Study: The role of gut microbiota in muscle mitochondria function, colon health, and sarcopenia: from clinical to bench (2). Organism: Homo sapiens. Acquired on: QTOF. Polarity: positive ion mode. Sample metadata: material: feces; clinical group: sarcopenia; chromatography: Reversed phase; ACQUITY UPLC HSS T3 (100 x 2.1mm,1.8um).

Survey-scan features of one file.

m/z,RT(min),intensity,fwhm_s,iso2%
415.320,10.94,3.7e2,9,-
577.480,10.95,3.3e2,15,-
654.331,10.98,1.1e3,3,-
637.304,10.98,5.0e2,3,-
297.242,10.99,3.5e2,12,-
618.477,10.99,2.8e2,6,-
598.450,10.99,2.7e2,5,-
413.378,11.01,4.7e2,2,-
597.447,11.02,5.5e2,24,-
663.453,11.02,3.9e2,15,-
575.466,11.03,8.7e2,17,-
426.346,11.03,2.9e2,5,-
559.396,11.03,2.7e2,3,-
599.408,11.04,7.0e2,4,-
435.290,11.04,4.3e2,2,-
616.408,11.04,2.7e2,2,-
548.241,11.04,9.7e2,3,-
549.247,11.04,8.6e2,3,-
557.454,11.04,5.7e2,13,-
281.247,11.04,3.8e2,15,-
573.450,11.04,3.2e2,10,-
485.358,11.04,2.7e2,3,-
463.372,11.05,3.6e2,5,-
455.314,11.05,3.5e2,6,-
615.460,11.05,3.4e2,5,-
576.469,11.05,3.1e2,12,-
469.328,11.05,3.1e2,5,-
413.340,11.06,3.7e2,8,-
567.295,11.08,4.6e2,3,-
673.529,11.08,3.3e2,7,-
425.377,11.09,3.9e2,6,-
457.332,11.09,2.7e2,3,-
628.498,11.10,1.1e3,11,-
513.320,11.10,3.8e2,2,-
716.550,11.11,4.4e2,10,-
529.890,11.13,3.0e2,5,-
369.297,11.14,8.3e2,4,-
633.457,11.14,2.5e2,6,-
363.289,11.14,8.8e2,6,-
425.374,11.14,3.7e2,3,-
